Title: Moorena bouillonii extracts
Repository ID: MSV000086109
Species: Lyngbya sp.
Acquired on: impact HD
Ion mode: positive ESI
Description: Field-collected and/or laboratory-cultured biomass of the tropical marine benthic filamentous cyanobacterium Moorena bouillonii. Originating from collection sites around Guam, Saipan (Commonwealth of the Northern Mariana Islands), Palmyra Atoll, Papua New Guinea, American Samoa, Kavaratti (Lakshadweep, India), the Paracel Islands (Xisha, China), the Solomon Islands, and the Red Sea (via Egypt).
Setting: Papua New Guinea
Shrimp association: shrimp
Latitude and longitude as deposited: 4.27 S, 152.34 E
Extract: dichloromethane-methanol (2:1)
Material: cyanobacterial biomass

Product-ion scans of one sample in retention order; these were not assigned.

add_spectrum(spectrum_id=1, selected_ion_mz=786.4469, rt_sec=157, peak_mz=[98.0307, 126.0294, 134.0717, 135.0755, 164.0854, 192.0834, 220.0801, 220.1533, 221.0832, 231.1332, 241.1176, 243.1344, 259.1305, 260.1335, 261.1460, 281.1376, 289.1432, 360.1831, 378.1940, 406.2444, 409.2434, 422.2373, 427.2544, 428.2539, 450.2336, 451.2369, 452.2402, 500.3084, 528.3052, 625.3602, 626.3629, 786.4476], abundance=[19, 42, 71, 6, 16, 23, 24, 8, 5, 13, 6, 8, 66, 13, 5, 4, 9, 7, 4, 5, 8, 8, 12, 6, 100, 35, 5, 9, 11, 18, 5, 31])

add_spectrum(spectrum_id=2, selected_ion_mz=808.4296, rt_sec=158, peak_mz=[134.0728, 400.1788, 412.6928, 413.1951, 431.2271, 546.2910, 670.3262, 686.3164, 687.3254, 691.3895, 719.3826, 720.3857, 721.3784, 737.3896, 738.3947, 805.4811, 808.4284], abundance=[1, 1, 3, 1, 1, 2, 1, 1, 1, 1, 4, 1, 1, 1, 1, 1, 100])

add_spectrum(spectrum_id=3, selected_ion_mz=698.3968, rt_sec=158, peak_mz=[99.0148, 164.0855, 165.0894, 262.1304, 290.1271, 291.1306, 417.2324, 418.2366], abundance=[18, 100, 12, 11, 95, 17, 21, 5])

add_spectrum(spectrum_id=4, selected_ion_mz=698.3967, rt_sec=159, peak_mz=[99.0147, 164.0857, 165.0888, 262.1308, 290.1270, 291.1305, 417.2334, 418.2344], abundance=[21, 100, 12, 11, 89, 17, 18, 5])

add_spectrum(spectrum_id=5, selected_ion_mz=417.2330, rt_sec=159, peak_mz=[99.0149, 121.0390, 164.0854, 165.0897, 262.1284, 290.1263, 376.1521], abundance=[17, 8, 100, 13, 4, 12, 4])

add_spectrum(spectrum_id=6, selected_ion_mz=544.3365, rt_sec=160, peak_mz=[99.0147, 156.0803, 164.0855, 165.0895, 224.1491, 225.1509, 262.1282, 290.1259, 291.1359, 400.2431, 428.2726, 460.2949, 516.3238], abundance=[31, 16, 100, 18, 11, 5, 7, 53, 8, 4, 25, 14, 22])

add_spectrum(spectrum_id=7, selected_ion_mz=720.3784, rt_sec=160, peak_mz=[312.1116, 431.2417, 556.2485, 720.3792], abundance=[3, 6, 1, 100])

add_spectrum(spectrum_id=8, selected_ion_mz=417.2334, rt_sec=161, peak_mz=[99.0142, 100.0176, 119.0567, 164.0853, 165.0886, 260.0967, 290.1248, 321.1309], abundance=[13, 6, 5, 100, 12, 4, 6, 5])

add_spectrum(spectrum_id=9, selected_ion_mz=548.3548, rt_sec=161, peak_mz=[164.0867, 252.1806, 306.1919, 307.1936, 348.2075, 400.2762, 416.3099, 428.2747, 429.2750, 460.2989, 461.2986, 494.0023, 516.3280, 517.3328, 518.3403, 548.3536], abundance=[2, 2, 8, 2, 2, 4, 2, 37, 10, 19, 4, 2, 26, 9, 2, 100])

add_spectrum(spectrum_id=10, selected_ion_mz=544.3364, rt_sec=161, peak_mz=[99.0149, 156.0808, 164.0862, 165.0877, 224.1508, 262.1258, 290.1275, 306.1952, 307.2023, 348.2093, 400.2797, 416.3063, 417.2279, 428.2731, 460.3002, 461.2945, 516.3251, 517.3282], abundance=[16, 10, 61, 6, 8, 6, 22, 26, 6, 12, 11, 9, 5, 100, 44, 5, 63, 10])

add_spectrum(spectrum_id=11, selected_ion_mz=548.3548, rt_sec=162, peak_mz=[306.1934, 307.1985, 348.2061, 400.2757, 416.3103, 428.2730, 429.2756, 460.2990, 461.3042, 516.3275, 517.3303, 518.3323, 548.3536], abundance=[8, 2, 5, 3, 2, 46, 13, 17, 4, 31, 9, 2, 100])

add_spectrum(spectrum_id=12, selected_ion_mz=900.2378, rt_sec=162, peak_mz=[403.1288, 424.0898, 426.0840, 595.0961, 804.2404, 805.2443, 806.2390, 807.2363, 840.2114, 841.2234, 842.2108, 843.2202, 844.2159, 864.2599, 865.2660, 866.2595, 867.2722, 898.4468, 900.2353], abundance=[4, 7, 5, 5, 92, 36, 36, 11, 22, 12, 13, 8, 5, 53, 27, 19, 10, 4, 100])

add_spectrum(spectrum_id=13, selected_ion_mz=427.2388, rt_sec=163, peak_mz=[105.0426, 134.0724, 147.0952, 149.1097, 159.0935, 165.0685, 170.0926, 307.1931, 367.2179, 368.2230, 425.2273], abundance=[7, 5, 5, 5, 5, 6, 4, 17, 100, 20, 6])

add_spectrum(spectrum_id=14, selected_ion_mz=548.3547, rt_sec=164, peak_mz=[306.1935, 307.1967, 348.2083, 400.2751, 416.3109, 428.2715, 429.2755, 430.2752, 460.3008, 461.3005, 516.3263, 517.3314, 518.3278, 548.3546], abundance=[8, 2, 3, 3, 3, 38, 10, 2, 20, 6, 29, 10, 2, 100])

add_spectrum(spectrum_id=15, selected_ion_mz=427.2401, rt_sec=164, peak_mz=[109.0006, 147.0926, 151.0530, 307.1930, 367.2177, 368.2226, 425.2209, 427.2339], abundance=[5, 4, 6, 13, 100, 21, 6, 4])

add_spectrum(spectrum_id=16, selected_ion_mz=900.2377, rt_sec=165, peak_mz=[140.0833, 403.1212, 424.0897, 790.2263, 802.2180, 804.2380, 805.2410, 806.2368, 807.2455, 808.2571, 840.2195, 841.2258, 842.2292, 843.2133, 844.2261, 864.2589, 865.2618, 866.2581, 867.2659, 880.2675, 897.4906, 900.2391], abundance=[5, 5, 6, 6, 5, 84, 42, 51, 22, 7, 18, 8, 16, 10, 5, 74, 25, 32, 12, 7, 5, 100])

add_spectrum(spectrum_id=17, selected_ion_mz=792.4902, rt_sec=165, peak_mz=[259.1300, 385.2363, 403.2496, 502.3431, 544.3069, 546.3276, 547.3298, 564.3347, 565.3452, 617.3782, 635.3797, 643.3763, 661.3973, 679.4053, 680.4127, 681.4020, 682.3629, 729.9374, 748.4609, 749.4673, 790.4713, 792.4906], abundance=[1, 1, 4, 2, 1, 8, 4, 3, 2, 1, 2, 1, 2, 4, 2, 2, 1, 2, 3, 1, 3, 100])

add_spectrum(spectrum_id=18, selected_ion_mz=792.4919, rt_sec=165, peak_mz=[284.0772, 385.2463, 398.1516, 403.2476, 404.2507, 490.2658, 502.3326, 503.3351, 546.3284, 547.3321, 549.3112, 564.3393, 565.3446, 567.2936, 631.3972, 635.3691, 643.3806, 661.3821, 679.4024, 680.4081, 691.9202, 729.9297, 748.4738, 790.4809, 792.4918], abundance=[1, 1, 1, 4, 1, 1, 2, 1, 8, 4, 1, 5, 2, 1, 1, 1, 1, 1, 5, 2, 1, 1, 2, 4, 100])

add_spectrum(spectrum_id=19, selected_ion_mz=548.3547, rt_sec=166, peak_mz=[306.1934, 348.2048, 400.2781, 401.2806, 416.3071, 417.3105, 428.2710, 429.2776, 430.2778, 460.3012, 461.3036, 516.3270, 517.3378, 518.3289, 548.3543], abundance=[8, 6, 4, 2, 5, 2, 39, 13, 2, 17, 6, 35, 9, 3, 100])

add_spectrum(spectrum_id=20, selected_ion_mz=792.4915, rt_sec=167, peak_mz=[385.2438, 403.2504, 404.2544, 490.2634, 502.3375, 546.3286, 547.3339, 548.3349, 564.3389, 565.3441, 617.3685, 635.3771, 643.3863, 644.3895, 661.3991, 662.3870, 679.4056, 680.4061, 748.4648, 749.4683, 790.4702, 792.4915], abundance=[1, 4, 1, 1, 3, 11, 3, 1, 7, 2, 1, 1, 1, 1, 1, 1, 5, 2, 3, 1, 1, 100])

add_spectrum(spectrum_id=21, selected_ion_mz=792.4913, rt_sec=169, peak_mz=[385.2421, 403.2516, 404.2588, 490.2637, 502.3407, 503.3407, 546.3292, 547.3323, 548.3368, 564.3424, 565.3400, 617.3702, 635.3781, 643.3851, 661.3890, 662.4036, 679.4041, 680.4151, 681.4048, 748.4688, 749.4702, 790.4786, 792.4913], abundance=[1, 3, 1, 1, 3, 1, 11, 3, 1, 6, 2, 1, 1, 1, 1, 1, 5, 2, 1, 2, 1, 2, 100])

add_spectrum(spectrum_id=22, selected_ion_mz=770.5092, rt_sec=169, peak_mz=[114.0639, 134.0720, 140.0833, 142.0618, 144.0418, 193.1510, 211.1635, 229.1393, 239.1611, 247.1486, 257.1359, 259.1312, 277.1433, 335.2625, 353.2346, 363.2563, 364.2619, 369.2091, 370.2119, 400.2563, 524.3452, 525.3555, 542.3546, 543.3549, 565.3984, 591.4116, 609.4247, 619.4056, 621.3971, 622.4050, 726.4844, 727.4908, 752.4987, 753.5023, 754.4955, 770.5070], abundance=[7, 33, 15, 14, 29, 30, 23, 15, 28, 10, 14, 14, 11, 23, 8, 92, 28, 22, 8, 21, 32, 10, 17, 10, 12, 8, 20, 16, 31, 16, 20, 10, 100, 61, 12, 64])

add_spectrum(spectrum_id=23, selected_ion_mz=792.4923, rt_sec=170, peak_mz=[357.2515, 385.2393, 403.2522, 404.2514, 502.3378, 503.3466, 544.3228, 546.3286, 547.3317, 548.3364, 564.3408, 565.3461, 635.3741, 643.3908, 661.3989, 662.3987, 679.4063, 680.4092, 748.4634, 749.4785, 790.4697, 792.4916], abundance=[1, 1, 4, 1, 2, 1, 1, 9, 3, 1, 4, 2, 1, 1, 1, 1, 5, 2, 3, 1, 1, 100])

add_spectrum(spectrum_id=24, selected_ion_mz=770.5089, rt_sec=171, peak_mz=[126.0280, 134.0719, 140.0832, 142.0622, 144.0414, 193.1515, 211.1263, 211.1642, 229.1382, 239.1606, 257.1365, 259.1301, 335.2608, 363.2570, 364.2599, 369.2112, 400.2534, 480.3552, 494.3557, 524.3461, 525.3536, 542.3581, 543.3589, 565.3972, 591.4063, 609.4227, 619.4095, 620.4094, 621.4017, 622.4059, 726.4828, 727.4923, 752.4971, 753.5007, 754.5007, 770.5090], abundance=[9, 34, 19, 14, 34, 27, 8, 16, 13, 32, 20, 12, 20, 93, 25, 32, 26, 8, 8, 31, 12, 19, 10, 16, 8, 13, 22, 8, 36, 13, 28, 12, 100, 50, 11, 57])

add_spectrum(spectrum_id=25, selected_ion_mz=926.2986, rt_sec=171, peak_mz=[140.0835, 158.0966, 171.9850, 182.0061, 189.9986, 196.0255, 198.0159, 200.0186, 200.1080, 210.0410, 214.0371, 215.0362, 224.0580, 225.0596, 226.0665, 228.1456, 242.0687, 243.0714, 270.1576, 360.0722, 399.1516, 400.1511, 466.1251, 587.2157, 623.2020, 625.1920, 683.2274, 792.2065, 792.4951, 828.3007, 864.2795, 865.2618, 866.2790, 867.2701, 924.2891, 926.2968], abundance=[32, 15, 14, 7, 6, 30, 6, 6, 40, 9, 40, 10, 100, 20, 8, 10, 43, 10, 8, 7, 41, 15, 10, 17, 8, 11, 6, 6, 8, 15, 15, 6, 8, 6, 11, 10])

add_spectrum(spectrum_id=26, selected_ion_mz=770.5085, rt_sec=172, peak_mz=[114.0632, 134.0714, 140.0828, 142.0616, 144.0420, 156.1155, 193.1519, 194.1515, 211.1630, 229.1394, 239.1597, 248.1875, 257.1346, 259.1296, 335.2613, 363.2562, 364.2608, 369.2103, 400.2526, 401.2543, 480.3557, 524.3452, 525.3512, 542.3561, 565.3932, 591.4093, 609.4271, 619.4087, 621.4014, 622.4020, 726.4847, 727.4814, 752.4989, 753.5017, 754.5089, 770.5067], abundance=[6, 37, 13, 8, 20, 8, 31, 7, 18, 13, 29, 6, 16, 11, 27, 100, 26, 25, 22, 9, 6, 29, 9, 15, 12, 8, 12, 16, 24, 9, 24, 7, 83, 40, 12, 61])

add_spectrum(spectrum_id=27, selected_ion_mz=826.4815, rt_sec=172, peak_mz=[100.0829, 114.0639, 116.0429, 142.0632, 168.0792, 182.0430, 182.0973, 199.1272, 229.1387, 270.1955, 271.1976, 359.1366, 360.1402, 383.2840, 384.2881, 444.1906, 445.1902, 446.1979, 468.3365, 470.3450, 485.2810, 495.2701, 513.2827, 514.2750, 557.2755, 558.2800, 559.2858, 580.3251, 598.3292, 693.4041, 712.4115, 808.4689, 823.4639, 824.4952, 826.4742], abundance=[4, 11, 17, 39, 5, 8, 6, 25, 16, 23, 4, 37, 12, 100, 21, 57, 22, 7, 11, 4, 7, 6, 7, 6, 38, 16, 4, 6, 8, 5, 5, 4, 6, 6, 25])

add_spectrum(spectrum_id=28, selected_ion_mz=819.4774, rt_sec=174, peak_mz=[85.0332, 96.9982, 99.0150, 101.0313, 109.0716, 111.0162, 115.0478, 134.0707, 137.1080, 141.0650, 143.0460, 144.0505, 147.0941, 161.1099, 165.0695, 165.1053, 169.0616, 175.0763, 176.0799, 207.1196, 208.1248, 225.1322, 226.1371, 242.1579, 243.1437, 244.1487, 261.1575, 339.1713, 431.2529, 467.2973, 485.3069, 486.3154, 622.0291, 668.3129, 816.4954, 817.4849], abundance=[12, 6, 12, 28, 6, 43, 23, 10, 17, 14, 100, 8, 7, 9, 6, 7, 12, 26, 6, 48, 6, 71, 8, 7, 55, 16, 15, 11, 14, 6, 19, 6, 8, 6, 22, 9])

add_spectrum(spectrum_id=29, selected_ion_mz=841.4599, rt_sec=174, peak_mz=[134.0717, 142.0663, 186.0387, 270.1961, 359.1342, 417.1690, 425.2159, 426.2098, 430.1739, 439.2264, 442.1725, 448.1840, 460.1829, 681.3906, 764.4277, 838.4794, 841.4601], abundance=[1, 2, 2, 2, 3, 2, 4, 2, 3, 4, 2, 4, 3, 2, 1, 2, 100])

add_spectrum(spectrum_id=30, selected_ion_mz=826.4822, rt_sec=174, peak_mz=[86.0647, 114.0641, 116.0438, 137.1082, 142.0622, 156.0792, 168.0796, 182.0441, 199.1262, 229.1375, 264.1106, 270.1958, 271.1952, 359.1339, 360.1340, 383.2845, 384.2838, 397.2993, 430.1751, 431.1713, 444.1924, 445.1920, 446.1858, 468.3416, 485.2740, 495.2555, 513.2714, 515.2765, 557.2809, 558.2849, 598.3408, 711.4130, 712.4202, 808.4872, 823.4579, 826.4786], abundance=[8, 12, 29, 12, 37, 17, 17, 11, 61, 27, 6, 37, 8, 32, 7, 100, 20, 14, 13, 7, 67, 22, 8, 21, 8, 6, 20, 7, 31, 17, 7, 11, 7, 7, 8, 36])

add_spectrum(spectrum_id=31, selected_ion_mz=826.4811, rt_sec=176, peak_mz=[114.0632, 116.0435, 142.0616, 156.0787, 171.1287, 182.0432, 199.1263, 200.1284, 229.1385, 270.1943, 271.1978, 331.1387, 359.1336, 360.1396, 383.2820, 384.2867, 397.3035, 398.3012, 430.1776, 431.1801, 444.1901, 445.1971, 468.3377, 469.3398, 485.2772, 495.2689, 513.2758, 514.2824, 557.2788, 558.2819, 598.3320, 711.4105, 808.4687, 809.4796, 824.4705, 826.4760], abundance=[6, 16, 19, 20, 14, 13, 100, 14, 9, 33, 7, 9, 32, 8, 66, 13, 9, 6, 25, 8, 43, 8, 22, 7, 6, 7, 11, 6, 51, 16, 9, 9, 9, 6, 7, 27])

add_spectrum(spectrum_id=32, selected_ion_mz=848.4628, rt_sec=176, peak_mz=[134.0737, 198.0393, 579.2604, 694.3265, 695.3284, 696.3278, 721.4219, 749.1962, 792.4846, 809.2244, 848.4633], abundance=[2, 3, 2, 12, 5, 2, 2, 2, 2, 2, 100])

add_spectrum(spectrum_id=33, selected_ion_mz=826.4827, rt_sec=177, peak_mz=[114.0647, 116.0432, 128.0815, 142.0623, 156.0792, 168.0809, 171.1279, 199.1265, 200.1309, 229.1395, 270.1953, 331.1385, 359.1341, 383.2842, 397.3000, 430.1748, 431.1783, 444.1909, 445.1922, 468.3380, 469.3414, 513.2781, 557.2757, 558.2810, 559.2809, 584.3141, 711.4179, 808.4649, 809.4821, 823.4554, 826.4800], abundance=[4, 8, 10, 10, 20, 6, 5, 100, 13, 7, 20, 9, 20, 19, 14, 17, 6, 13, 4, 18, 6, 12, 34, 15, 4, 4, 4, 8, 5, 5, 19])

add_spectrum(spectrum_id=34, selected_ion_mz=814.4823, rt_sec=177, peak_mz=[100.0830, 101.0296, 116.0428, 128.0809, 143.0458, 156.0794, 157.0839, 182.0453, 182.0981, 213.1426, 243.1440, 244.1755, 256.1781, 270.1937, 329.2323, 331.1388, 359.1346, 360.1360, 371.2823, 372.2845, 430.1725, 444.1909, 445.1921, 456.3415, 457.3399, 485.3095, 513.2750, 543.2605, 557.2755, 571.2946, 572.2964, 598.3302, 796.4708, 797.4764, 810.4943, 814.4815], abundance=[10, 10, 25, 29, 26, 95, 10, 20, 19, 64, 14, 29, 16, 40, 27, 17, 84, 12, 76, 16, 26, 100, 32, 32, 13, 11, 17, 10, 12, 66, 18, 11, 16, 10, 13, 42])

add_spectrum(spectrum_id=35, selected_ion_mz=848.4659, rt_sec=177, peak_mz=[140.0823, 198.0410, 579.2650, 582.2654, 694.3263, 695.3261, 696.3468, 748.1931, 749.1959, 808.2321, 845.1899, 846.1893, 846.4431, 848.4644], abundance=[2, 3, 3, 1, 16, 6, 3, 1, 1, 2, 2, 2, 2, 100])

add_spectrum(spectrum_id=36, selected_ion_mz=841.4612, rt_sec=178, peak_mz=[116.0430, 137.1068, 184.0219, 214.0336, 270.1937, 271.2013, 331.1392, 359.1330, 375.0877, 383.2820, 394.0728, 425.2115, 430.1763, 439.2180, 442.1805, 444.1977, 460.1853, 513.2641, 546.3358, 555.2609, 573.2724, 595.2746, 746.1934, 747.2012, 748.1844, 762.1884, 782.1735, 806.2220, 807.2158, 808.2187, 809.2197, 822.1992, 837.4709, 838.4713, 839.4647, 841.4623], abundance=[11, 2, 3, 2, 9, 3, 6, 8, 2, 3, 3, 6, 4, 2, 8, 2, 10, 2, 3, 4, 2, 2, 11, 5, 5, 2, 2, 8, 5, 7, 2, 2, 4, 8, 4, 100])

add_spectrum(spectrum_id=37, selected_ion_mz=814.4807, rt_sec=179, peak_mz=[100.0825, 116.0438, 128.0817, 137.1082, 143.0476, 156.0797, 182.0435, 182.0981, 213.1419, 244.1747, 256.1770, 270.1935, 271.1975, 329.2341, 331.1388, 332.1398, 359.1351, 360.1370, 371.2827, 372.2894, 430.1740, 444.1888, 445.1930, 446.1933, 454.3205, 456.3426, 457.3428, 513.2744, 543.2629, 571.2942, 572.2966, 584.3167, 598.3339, 796.4713, 812.4656, 814.4775], abundance=[11, 36, 28, 13, 11, 86, 22, 26, 36, 12, 26, 45, 10, 15, 27, 9, 61, 19, 49, 14, 27, 100, 28, 8, 8, 20, 9, 18, 11, 37, 22, 8, 8, 9, 15, 24])

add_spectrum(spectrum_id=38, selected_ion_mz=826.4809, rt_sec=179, peak_mz=[100.0827, 116.0438, 128.0816, 140.0833, 156.0798, 171.1285, 184.0229, 199.1257, 200.1283, 250.0968, 270.1926, 314.1964, 331.1393, 359.1363, 383.2828, 397.3020, 430.1718, 431.1769, 468.3377, 469.3372, 495.2614, 513.2758, 557.2780, 558.2769, 559.2788, 565.0622, 584.3164, 711.4194, 808.4742, 823.4507, 826.4785], abundance=[5, 12, 14, 4, 17, 10, 6, 100, 12, 4, 17, 4, 13, 21, 7, 12, 29, 7, 25, 4, 4, 13, 36, 9, 5, 5, 6, 8, 8, 11, 13])

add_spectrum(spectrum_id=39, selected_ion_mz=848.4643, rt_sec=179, peak_mz=[144.0487, 396.0728, 579.2649, 597.2817, 694.3248, 695.3308, 696.3257, 747.1969, 748.1902, 749.1983, 807.2189, 808.2073, 809.2272, 810.2253, 845.1959, 846.1964, 846.4528, 848.4637], abundance=[1, 2, 3, 1, 16, 7, 2, 2, 3, 4, 2, 3, 3, 2, 6, 5, 3, 100])

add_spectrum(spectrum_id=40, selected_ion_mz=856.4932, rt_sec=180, peak_mz=[100.0830, 116.0443, 121.0384, 128.0811, 137.1079, 156.0795, 182.0444, 183.1303, 183.1673, 199.1263, 211.1271, 212.1300, 229.1364, 243.1553, 262.0982, 270.1926, 271.1984, 331.1382, 359.1352, 397.2997, 398.3018, 399.3031, 430.1775, 442.1731, 443.1764, 460.1864, 461.1877, 480.3419, 495.2686, 513.2784, 569.2822, 570.2841, 596.3094, 838.4840, 839.4896, 856.4888], abundance=[10, 12, 22, 5, 5, 11, 8, 13, 8, 8, 50, 6, 9, 20, 5, 42, 7, 5, 11, 100, 20, 6, 6, 29, 8, 16, 6, 6, 5, 7, 22, 9, 9, 13, 7, 11])
